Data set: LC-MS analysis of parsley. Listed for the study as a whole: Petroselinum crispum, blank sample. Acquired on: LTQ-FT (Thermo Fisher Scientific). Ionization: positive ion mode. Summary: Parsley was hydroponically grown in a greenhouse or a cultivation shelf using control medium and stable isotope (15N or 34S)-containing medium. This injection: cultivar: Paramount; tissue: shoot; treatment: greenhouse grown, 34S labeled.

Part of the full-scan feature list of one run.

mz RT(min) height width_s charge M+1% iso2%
866.3494 33.48 4.2e4 17 1 39 15
309.1643 33.48 3.7e4 15 1 13 -
307.1686 33.48 2.3e4 15 1 13 -
498.2545 33.55 5.5e4 15 1 19 -
481.1916 33.55 4.6e4 22 1 20 -
498.2182 33.55 3.0e4 24 1 25 -
386.2020 33.58 5.9e4 15 1 18 -
875.8897 33.58 5.5e4 13 2 98 -
438.1969 33.58 5.3e4 17 1 19 -
503.1872 33.62 3.9e4 13 1 20 -
396.1864 33.69 3.5e4 17 1 19 -
361.1493 33.69 2.6e4 34 1 15 -
664.3026 33.73 2.6e4 19 1 25 -
366.2122 33.76 6.7e4 21 1 17 -
490.2859 33.76 3.1e4 29 1 18 -
566.3020 33.79 2.5e4 18 1 22 79
462.2546 33.86 8.6e4 25 1 19 -
483.2438 33.89 2.6e4 16 1 27 -
511.2364 33.93 8.9e4 15 - - -
526.2296 33.96 2.4e4 10 - - -
581.6223 33.96 2.3e4 28 - - -
774.3760 34.04 5.2e4 12 1 36 11
433.1706 34.04 4.3e4 18 1 18 -
471.1265 34.04 2.5e4 18 1 17 -
318.1547 34.14 7.6e4 18 1 17 -
637.2605 34.17 8.6e4 14 1 28 6
529.2756 34.17 2.7e4 16 1 28 -
636.2701 34.17 2.3e4 22 - - -
205.0970 34.23 8.8e4 8 - - -
505.2181 34.23 4.2e4 14 1 31 -
555.2548 34.30 2.9e4 14 1 41 -
413.1836 34.33 1.0e5 14 1 18 -
453.1762 34.33 1.0e5 17 1 16 2
773.2134 34.37 5.8e4 15 1 37 -
567.2551 34.37 3.0e4 19 1 28 -
585.2654 34.40 1.1e5 13 1 27 -
637.2242 34.40 6.0e4 19 1 29 6
555.2912 34.40 4.6e4 13 1 42 -
623.2084 34.40 2.6e4 15 1 43 -
687.3335 34.44 1.1e5 13 1 30 5
398.2021 34.47 6.8e4 14 1 17 -
817.2670 34.51 2.4e4 14 1 33 -
415.1599 34.54 1.0e5 18 1 19 -
580.3178 34.54 5.6e4 16 1 24 -
433.1707 34.54 4.4e4 18 1 22 -
450.1608 34.54 3.6e4 24 1 23 -
489.1370 34.54 3.2e4 18 1 21 -
500.2703 34.54 3.0e4 18 1 25 -
397.1494 34.54 2.4e4 18 1 20 -
581.5983 34.54 2.4e4 32 - - -
526.2089 34.54 2.3e4 24 - - -
918.3816 34.58 2.8e4 14 1 45 16
529.2494 34.61 6.7e4 15 1 24 -
546.2761 34.61 2.8e4 15 1 22 -
581.5903 34.61 2.6e4 12 - - -
526.2021 34.61 2.4e4 13 - - -
498.2186 34.67 2.9e4 15 1 18 -
406.1346 34.67 2.5e4 27 - - -
437.1996 34.73 1.0e5 17 1 19 -
613.1602 34.73 3.0e4 19 1 32 -
1076.3479 34.76 5.0e4 15 1 47 19
526.2148 34.76 3.1e4 12 - - -
253.1646 34.79 6.3e4 14 - - -
581.6050 34.79 3.3e4 10 - - -
650.0243 34.79 2.8e4 8 - - -
496.2030 34.83 6.1e4 17 - - -
300.2018 34.83 4.8e4 14 1 12 -
942.3476 34.83 4.0e4 14 1 37 -
558.2400 34.83 3.8e4 16 1 23 -
361.1495 34.83 2.5e4 16 - - -
374.2387 34.86 9.2e4 12 1 14 -
526.2270 34.86 2.7e4 21 - - -
650.0440 34.86 2.4e4 16 - - -
321.0818 34.89 6.4e4 22 1 11 -
464.1674 34.89 6.2e4 24 - - -
832.3462 34.89 5.6e4 24 1 39 -
464.1860 34.89 2.3e4 20 - - -
785.2362 34.93 6.5e4 16 1 28 -
677.1781 34.93 5.5e4 16 1 26 -
447.1501 34.93 4.9e4 22 1 23 -
485.1061 34.93 3.7e4 22 1 33 -
984.3216 34.93 2.7e4 20 1 53 20
910.2794 34.93 2.4e4 16 1 42 -
506.1874 34.96 8.5e4 22 1 21 4
900.3729 34.96 4.2e4 16 1 38 -
581.5986 34.96 2.4e4 25 - - -
485.2385 34.99 3.2e4 14 1 30 -
394.2438 35.06 4.9e4 14 1 32 -
538.1771 35.06 2.4e4 27 - - -
812.3555 35.09 9.0e4 12 1 38 7
610.3287 35.09 3.2e4 17 1 25 -
627.1564 35.09 2.5e4 16 1 35 -
714.3914 35.12 6.2e4 10 1 40 -
661.3436 35.12 4.2e4 12 1 46 -
679.3542 35.12 3.5e4 12 1 38 -
581.6172 35.12 2.7e4 35 - - -
704.2978 35.12 2.3e4 14 1 27 -
507.2076 35.12 2.3e4 17 1 26 -
650.0366 35.12 2.3e4 14 - - -
803.2249 35.15 1.1e5 13 1 37 8
433.1707 35.15 9.3e4 19 1 19 -
526.2195 35.15 3.0e4 22 - - -
483.2076 35.19 5.6e4 19 1 21 -
415.1601 35.19 4.4e4 17 1 24 -
522.2186 35.19 3.7e4 17 1 23 -
613.9137 35.19 2.5e4 31 - - -
436.1815 35.22 7.7e4 15 1 19 -
364.1602 35.22 3.3e4 12 1 14 -
533.2806 35.25 9.2e4 14 1 25 -
512.2703 35.25 6.3e4 12 1 21 -
555.2627 35.25 3.3e4 12 1 20 -
495.2438 35.25 2.8e4 14 1 36 -
682.2556 35.25 2.3e4 14 1 25 -
331.1024 35.28 3.1e4 18 1 16 -
526.2288 35.28 2.4e4 23 - - -
581.6188 35.28 2.4e4 16 - - -
342.2122 35.35 1.1e5 22 1 14 -
335.1103 35.35 3.7e4 19 1 13 -
351.1774 35.35 3.0e4 8 - - -
319.1363 35.35 2.4e4 20 - - -
297.1544 35.38 6.1e4 19 1 12 -
388.2177 35.38 3.4e4 21 - - -
485.2593 35.42 3.0e4 15 1 22 -
581.6013 35.45 2.4e4 20 - - -
526.2117 35.45 2.4e4 50 - - -
527.2104 35.48 2.7e4 16 1 17 -
351.1775 35.53 8.3e4 14 1 14 -
526.2013 35.53 2.3e4 9 - - -
342.1757 35.56 9.7e4 7 - - -
534.3124 35.56 4.0e4 14 1 22 -
531.2075 35.56 3.1e4 18 1 28 -
566.2447 35.56 2.5e4 18 1 39 -
772.1148 35.56 2.3e4 6 1 24 -
406.2437 35.62 9.7e4 16 1 20 -
353.1959 35.62 7.0e4 14 1 20 -
439.1997 35.62 2.6e4 14 - - -
642.2609 35.72 6.2e4 18 1 30 7
649.2917 35.72 5.8e4 14 1 24 -
736.2300 35.72 5.6e4 22 1 32 -
325.1493 35.72 5.4e4 16 1 13 -
624.3443 35.72 3.3e4 14 1 29 -
564.2865 35.72 2.5e4 16 1 21 -
454.2283 35.86 5.1e4 21 1 20 -
536.1974 35.86 3.7e4 19 1 19 -
436.1450 35.90 9.7e4 23 1 17 -
854.2564 35.90 6.5e4 17 1 38 -
265.0918 35.90 6.0e4 22 1 10 -
485.2594 35.93 3.3e4 13 1 25 -
536.1611 35.97 3.6e4 19 1 24 -
580.1874 36.00 7.0e4 23 - - -
558.2393 36.00 5.8e4 17 1 21 -
387.0921 36.00 3.1e4 19 1 18 -
382.1708 36.00 2.9e4 21 1 23 -
361.1492 36.00 2.3e4 15 1 17 -
444.2076 36.04 8.5e4 25 1 19 2
467.1549 36.04 5.0e4 21 - - -
442.1445 36.14 5.6e4 16 1 22 -
427.1571 36.14 3.6e4 14 1 14 -
367.1336 36.14 2.9e4 20 1 18 -
440.1486 36.18 3.1e4 18 1 20 -
362.1235 36.18 2.7e4 12 1 22 -
654.3547 36.18 2.2e4 14 1 26 -
434.2021 36.21 8.1e4 10 1 21 -
439.2176 36.21 4.1e4 16 1 19 -
524.2342 36.21 3.6e4 40 1 30 -
382.2073 36.21 2.3e4 16 1 17 -
456.2442 36.24 3.1e4 14 1 19 -
803.2246 36.24 2.8e4 12 1 31 -
399.1651 36.27 8.0e4 16 1 19 -
963.2780 36.27 2.3e4 12 1 44 -
297.1908 36.30 8.1e4 8 - - -
401.2383 36.30 2.6e4 15 - - -
295.1025 36.33 4.1e4 11 - - -
581.5753 36.33 3.2e4 27 - - -
526.1886 36.33 3.0e4 35 - - -
649.9945 36.33 2.8e4 25 - - -
613.8817 36.33 2.6e4 21 - - -
692.3345 36.37 1.1e5 15 1 28 7
344.2278 36.37 7.8e4 6 - - -
481.2258 36.37 5.9e4 17 - - -
476.2609 36.40 1.1e5 15 1 24 -
577.3074 36.40 4.7e4 15 1 35 -
882.4187 36.40 2.7e4 11 1 36 -
613.8891 36.40 2.6e4 7 - - -
644.3132 36.40 2.3e4 19 - - -
502.2498 36.43 7.4e4 15 1 23 -
496.2392 36.43 5.1e4 26 1 24 -
619.3442 36.43 3.9e4 13 1 29 -
622.3650 36.43 3.8e4 15 1 30 -
613.8710 36.43 2.9e4 17 - - -
480.4246 36.43 2.4e4 15 - - -
541.2761 36.46 5.1e4 15 1 29 -
615.2630 36.46 3.5e4 17 1 27 20
372.2593 36.55 1.1e5 15 1 18 -
365.1572 36.55 6.2e4 15 1 12 7
485.2596 36.55 3.0e4 32 1 23 -
523.2026 36.61 5.9e4 15 1 22 -
506.1872 36.61 3.5e4 29 1 22 -
540.2289 36.61 2.4e4 11 - - -
476.1766 36.67 5.9e4 21 1 28 -
487.2078 36.67 3.4e4 11 1 28 -
526.2338 36.67 2.7e4 8 - - -
581.6213 36.67 2.7e4 11 - - -
650.0472 36.67 2.4e4 10 - - -
581.6032 36.74 3.2e4 10 - - -
526.2162 36.74 3.0e4 12 - - -
650.0251 36.74 2.8e4 8 - - -
804.3297 36.77 7.3e4 14 1 42 9
802.2776 36.77 4.5e4 18 1 37 10
581.5939 36.77 3.0e4 8 - - -
526.2065 36.77 2.9e4 6 - - -
650.0151 36.77 2.5e4 24 - - -
937.2635 36.77 2.4e4 12 1 33 -
613.9100 36.77 2.3e4 17 - - -
526.2500 36.80 4.3e4 18 1 23 -
707.2768 36.80 3.2e4 14 1 44 -
344.1276 36.80 2.8e4 23 - - -
474.2187 36.80 2.4e4 18 1 18 -
1032.2221 36.84 6.1e4 8 1 66 21
706.1208 36.84 5.7e4 10 - - -
557.2031 36.87 1.0e5 16 1 20 10
501.2367 36.87 1.0e5 12 1 19 -
541.2294 36.87 6.6e4 14 1 20 -
483.2261 36.87 5.3e4 12 1 15 -
521.2599 36.87 3.2e4 14 1 31 -
418.2286 36.87 2.8e4 20 1 20 -
613.8888 36.87 2.8e4 8 - - -
480.4395 36.87 2.5e4 10 - - -
526.1997 36.87 2.5e4 35 - - -
489.1606 36.90 9.3e4 18 - - -
724.3035 36.90 3.9e4 25 1 34 -
581.5842 36.90 3.6e4 14 - - -
526.1933 36.90 3.3e4 10 - - -
650.0034 36.90 3.2e4 14 - - -
344.1392 36.90 2.9e4 21 1 15 83
552.5031 36.90 2.3e4 8 - - -
386.1447 36.94 1.1e5 21 1 16 -
491.1553 36.94 6.1e4 18 1 25 -
327.1076 36.94 5.9e4 19 1 17 -
788.2987 36.94 4.3e4 16 1 49 -
365.0635 36.94 3.6e4 27 1 21 -
815.2612 36.94 3.3e4 14 1 34 11
608.3131 36.94 2.7e4 16 1 31 -
578.3387 36.94 2.6e4 16 1 18 -
372.1655 36.97 4.0e4 23 - - -
526.2128 36.97 2.8e4 6 - - -
462.1973 36.97 2.5e4 19 1 23 -
707.1270 36.97 2.4e4 21 1 36 -
502.2499 37.00 8.7e4 17 1 22 -
828.3506 37.00 3.7e4 13 1 41 -
463.1239 37.03 3.0e4 11 - - -
581.5745 37.03 2.8e4 21 - - -
499.2331 37.03 2.3e4 11 - - -
636.2413 37.06 3.7e4 9 2 56 -
473.1909 37.06 3.5e4 9 2 43 -
649.9920 37.06 2.4e4 21 - - -
581.5852 37.09 2.7e4 29 - - -
371.2067 37.09 2.5e4 15 1 25 -
684.3446 37.12 2.6e4 11 1 38 -
379.1367 37.15 9.1e4 17 1 15 9
581.5652 37.15 2.9e4 11 - - -
526.1824 37.15 2.7e4 13 - - -
649.9814 37.15 2.5e4 13 - - -
613.8727 37.15 2.5e4 9 - - -
504.2193 37.18 9.6e4 15 1 20 -
363.1627 37.18 3.5e4 17 1 16 -
733.2828 37.18 2.9e4 11 1 38 -
1281.3378 37.22 9.9e4 12 1 68 24
325.1395 37.22 2.5e4 13 - - -
773.2145 37.25 4.3e4 19 1 32 -
516.2292 37.29 3.8e4 16 1 20 -
439.2176 37.29 3.1e4 16 1 27 -
581.5933 37.29 3.1e4 12 - - -
526.2049 37.29 3.1e4 12 - - -
650.0194 37.29 2.8e4 10 - - -
512.2707 37.29 2.6e4 14 - - -
613.9035 37.29 2.5e4 14 - - -
838.3855 37.32 7.5e4 12 1 41 11
859.2151 37.32 6.8e4 12 1 36 13
727.2084 37.35 3.6e4 10 1 30 -
498.2550 37.35 3.2e4 12 1 21 -
536.1980 37.35 2.8e4 20 1 22 -
481.2283 37.35 2.6e4 12 1 24 -
452.2131 37.42 4.1e4 23 1 23 -
283.1541 37.42 2.4e4 16 - - -
581.5711 37.48 3.3e4 6 - - -
526.1870 37.48 3.2e4 10 - - -
465.2336 37.48 2.8e4 16 1 25 -
613.8790 37.48 2.6e4 8 - - -
690.6092 37.48 2.4e4 8 - - -
480.4293 37.48 2.3e4 11 - - -
550.2138 37.51 1.1e5 19 1 23 -
1189.3284 37.51 6.1e4 12 1 59 27
621.3340 37.51 4.5e4 12 1 24 -
659.2900 37.51 4.0e4 12 1 25 -
666.3917 37.51 2.9e4 14 1 30 -
533.1872 37.55 7.9e4 18 1 27 -
650.0098 37.55 3.0e4 39 - - -
690.6316 37.55 2.6e4 51 - - -
415.1601 37.55 2.5e4 19 1 22 -
736.6739 37.55 2.2e4 16 - - -
581.5872 37.58 3.3e4 12 - - -
478.2287 37.58 3.1e4 17 - - -
613.8963 37.58 2.7e4 10 - - -
536.2743 37.58 2.3e4 12 - - -
355.1026 37.61 5.2e4 19 1 18 -
283.1542 37.61 3.4e4 12 1 15 -
526.2267 37.64 2.7e4 13 - - -
889.2260 37.64 2.6e4 24 1 43 -
445.2647 37.64 2.6e4 12 - - -
757.1985 37.68 5.5e4 13 1 36 10
581.6018 37.68 3.0e4 19 - - -
526.2144 37.68 2.7e4 15 - - -
444.1867 37.71 3.8e4 13 1 20 -
445.2072 37.71 2.8e4 51 1 22 -
650.0428 37.71 2.5e4 13 - - -
912.4087 37.71 2.5e4 21 1 49 -
542.1809 37.74 2.9e4 15 1 32 -
370.2074 37.74 2.6e4 17 - - -
613.9156 37.74 2.5e4 22 - - -
503.2493 37.77 5.8e4 13 1 26 -
544.1766 37.77 5.4e4 13 1 26 -
439.2177 37.77 5.2e4 13 1 20 -
371.2067 37.77 4.5e4 13 1 17 -
525.2523 37.77 3.5e4 13 1 20 -
503.2703 37.80 8.2e4 13 1 23 -
341.2171 37.80 6.2e4 15 1 19 -
650.0331 37.80 2.6e4 17 - - -
613.9249 37.80 2.4e4 24 - - -
344.2280 37.83 8.9e4 15 1 17 -
343.1752 37.83 4.6e4 15 1 19 -
942.4568 37.83 3.8e4 18 1 50 -
581.6112 37.83 3.2e4 31 - - -
526.2210 37.83 3.1e4 15 - - -
684.3449 37.83 2.5e4 13 1 48 -
283.1541 37.86 3.4e4 24 - - -
598.2717 37.86 2.6e4 13 - - -
581.6025 37.89 3.2e4 7 - - -
526.2143 37.89 3.1e4 9 - - -
454.2286 37.89 3.0e4 20 1 22 -
389.2172 37.92 1.1e5 15 1 22 -
608.3316 37.95 8.7e4 11 1 25 -
601.2299 37.95 7.1e4 13 1 22 -
882.3978 37.95 6.0e4 17 1 43 -
527.2527 37.95 5.4e4 13 1 19 -
485.2233 37.95 3.3e4 15 - - -
581.6227 37.95 2.9e4 9 - - -
545.2633 37.98 3.6e4 13 - - -
501.1609 37.98 2.4e4 49 1 21 -
265.0918 38.01 1.1e5 7 1 12 -
940.4410 38.01 1.0e5 15 1 43 15
295.1025 38.01 6.7e4 11 1 19 -
209.1538 38.01 3.3e4 11 - - -
409.1838 38.04 8.9e4 15 1 17 -
581.5954 38.04 4.3e4 19 - - -
521.2600 38.04 4.3e4 28 1 29 -
799.2890 38.04 4.1e4 13 1 46 -
565.2136 38.04 3.1e4 13 1 25 -
684.2719 38.04 3.0e4 9 - - -
954.3840 38.04 2.9e4 11 1 42 -
480.4509 38.04 2.8e4 21 - - -
393.2099 38.04 2.7e4 15 - - -
552.5175 38.04 2.7e4 19 - - -
391.2846 38.04 2.4e4 39 - - -
535.2028 38.07 1.1e5 13 1 27 -
667.2455 38.07 8.0e4 13 1 31 -
552.2293 38.07 6.5e4 13 1 34 -
822.3074 38.07 6.4e4 15 1 37 -
462.1975 38.07 6.0e4 17 1 18 -
456.0717 38.07 6.0e4 9 - - -
673.2714 38.07 5.9e4 13 1 43 -
420.1790 38.07 5.7e4 20 1 11 -
427.1450 38.07 4.5e4 13 1 21 -
441.1161 38.07 4.1e4 19 - - -
403.1601 38.07 3.9e4 17 1 25 -
805.3144 38.07 3.9e4 13 1 32 -
526.2068 38.07 3.9e4 19 - - -
1260.3801 38.07 3.2e4 9 1 72 -
831.7682 38.07 3.2e4 6 2 125 -
736.6827 38.07 2.9e4 19 - - -
1032.8473 38.07 2.8e4 8 2 167 -
632.1973 38.07 2.7e4 11 - - -
631.1964 38.07 2.7e4 15 2 49 -
1234.4280 38.07 2.6e4 8 2 93 -
937.3573 38.07 2.5e4 11 1 34 -
559.1878 38.07 2.4e4 13 - - -
1381.2364 38.07 2.3e4 17 - - -
1105.0149 38.07 2.3e4 60 - - -
448.2182 38.10 5.7e4 17 1 20 -
581.5849 38.10 4.3e4 20 - - -
526.1976 38.10 4.2e4 11 - - -
650.0039 38.10 3.9e4 17 - - -
613.8922 38.10 3.5e4 13 - - -
480.4416 38.10 3.2e4 19 - - -
690.6276 38.10 3.1e4 13 - - -
552.5064 38.10 2.9e4 22 - - -
374.1449 38.10 2.5e4 19 - - -
736.6677 38.10 2.4e4 15 - - -
827.2965 38.10 2.4e4 8 1 33 -
776.2992 38.10 2.3e4 17 1 57 -
